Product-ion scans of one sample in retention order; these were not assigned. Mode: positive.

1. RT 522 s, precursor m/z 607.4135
#	mass/charge	I
1	100.109	120
2	107.084	122
3	128.953	106
4	133.088	103
5	147.126	115
6	161.141	117
7	167.142	125
8	184.082	101
9	195.076	108
10	255.258	132
11	257.277	151
12	284.300	106
13	292.147	110
14	325.322	101
15	378.215	110
16	395.944	130
17	452.309	122
18	493.202	108
19	515.346	166
20	525.490	106
21	604.521	103
22	607.411	1000

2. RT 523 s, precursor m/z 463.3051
#	mass/charge	I
1	142.056	225
2	147.042	215
3	212.242	287
4	222.111	167
5	230.132	182
6	257.185	215
7	277.881	182
8	278.259	177
9	279.262	249
10	303.131	254
11	320.294	220
12	345.149	191
13	351.174	239
14	402.203	163
15	403.245	158
16	407.240	297
17	419.245	163
18	429.195	215
19	460.343	158
20	461.317	191
21	461.361	177
22	463.300	1000

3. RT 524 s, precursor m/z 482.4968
#	mass/charge	I
1	133.102	91
2	140.070	100
3	156.153	87
4	184.131	104
5	202.162	87
6	216.230	98
7	218.215	87
8	228.085	91
9	228.227	174
10	230.249	83
11	255.246	91
12	283.262	100
13	296.293	104
14	306.740	93
15	311.296	96
16	334.978	123
17	368.874	83
18	371.691	146
19	383.436	127
20	450.467	1000
21	451.469	195
22	482.498	180

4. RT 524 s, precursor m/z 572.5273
#	mass/charge	I
1	116.030	187
2	135.119	124
3	143.104	124
4	162.944	144
5	166.082	164
6	199.150	141
7	240.227	130
8	258.232	130
9	262.149	133
10	272.247	124
11	283.263	1000
12	284.267	438
13	300.105	153
14	302.314	141
15	305.272	130
16	311.296	441
17	312.321	130
18	323.874	156
19	359.190	130
20	389.245	133
21	402.773	138
22	572.534	210

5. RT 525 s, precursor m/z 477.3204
#	mass/charge	I
1	105.075	163
2	122.067	179
3	147.192	160
4	153.052	440
5	153.077	198
6	155.064	163
7	157.099	152
8	162.939	144
9	171.070	187
10	173.043	175
11	193.065	160
12	253.061	156
13	313.254	148
14	365.191	343
15	366.202	175
16	368.256	140
17	392.297	140
18	393.270	206
19	415.352	152
20	457.294	214
21	464.377	218
22	477.318	1000

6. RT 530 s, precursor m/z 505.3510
#	mass/charge	I
1	104.107	113
2	144.076	116
3	162.053	99
4	166.058	153
5	172.092	108
6	191.151	101
7	219.094	118
8	227.124	101
9	249.107	1000
10	250.117	106
11	257.025	111
12	279.155	113
13	282.251	99
14	291.226	99
15	323.133	106
16	329.242	103
17	331.177	101
18	331.260	113
19	405.299	99
20	441.415	94
21	486.398	113
22	505.351	249

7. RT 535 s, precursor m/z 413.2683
#	mass/charge	I
1	118.918	352
2	139.111	352
3	140.963	392
4	152.983	424
5	161.965	400
6	171.003	400
7	175.111	360
8	184.070	648
9	186.910	352
10	189.016	1000
11	211.148	368
12	227.247	344
13	231.023	360
14	240.104	440
15	252.138	448
16	290.094	392
17	301.144	584
18	302.141	608
19	311.088	360
20	337.035	344
21	360.137	376
22	367.189	568

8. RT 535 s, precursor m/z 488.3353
#	mass/charge	I
1	117.054	122
2	129.069	116
3	188.106	193
4	216.939	156
5	218.915	159
6	226.953	141
7	229.273	125
8	255.268	171
9	256.264	113
10	283.168	128
11	315.224	131
12	348.895	113
13	389.363	113
14	392.316	119
15	430.283	119
16	450.826	128
17	464.754	156
18	482.269	128
19	485.283	153
20	485.478	156
21	486.317	135
22	488.333	1000

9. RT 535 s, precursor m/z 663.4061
#	mass/charge	I
1	133.097	217
2	139.111	206
3	146.103	241
4	182.133	182
5	257.172	190
6	277.174	190
7	312.321	202
8	399.185	198
9	425.777	213
10	483.379	186
11	506.390	206
12	547.385	206
13	563.208	194
14	571.360	221
15	601.370	206
16	605.369	281
17	660.364	182
18	660.435	217
19	660.521	399
20	661.384	391
21	661.550	182
22	663.405	1000

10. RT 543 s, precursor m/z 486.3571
#	mass/charge	I
1	217.103	120
2	227.211	167
3	230.243	97
4	235.091	157
5	247.104	105
6	259.282	136
7	263.116	97
8	269.092	92
9	279.186	92
10	281.994	94
11	286.952	144
12	306.322	97
13	360.314	123
14	374.230	476
15	374.299	105
16	375.234	123
17	377.204	113
18	392.268	120
19	425.326	115
20	483.362	92
21	483.532	99
22	486.355	1000

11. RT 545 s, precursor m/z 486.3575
#	mass/charge	I
1	96.114	124
2	102.091	138
3	185.141	169
4	216.933	135
5	230.249	155
6	240.199	128
7	248.312	107
8	262.124	128
9	283.282	121
10	286.272	117
11	311.299	110
12	321.120	138
13	321.238	162
14	331.174	128
15	374.228	393
16	378.192	141
17	409.262	110
18	445.314	135
19	483.352	114
20	484.306	110
21	484.346	148
22	486.354	1000

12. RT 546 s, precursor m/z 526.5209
#	mass/charge	I
1	106.085	81
2	117.073	77
3	188.890	75
4	205.165	81
5	212.242	83
6	238.250	75
7	242.244	103
8	244.253	80
9	252.871	78
10	254.252	89
11	256.262	189
12	257.264	202
13	270.275	137
14	283.263	1000
15	284.268	355
16	297.280	386
17	311.296	283
18	312.303	75
19	388.896	78
20	524.324	80
21	524.503	106
22	526.515	519

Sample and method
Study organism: Bryozoan and Tunicates
MS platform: maXis
Study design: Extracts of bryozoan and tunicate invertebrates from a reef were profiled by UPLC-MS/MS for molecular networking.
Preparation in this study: Invertebrate extracts analysed by UPLC-MS/MS on a maXis instrument.
Material: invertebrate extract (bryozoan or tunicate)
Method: UPLC-MS/MS, maXis
Title: Moorea Reef Invertebrate Interactions UPLC MS/MS
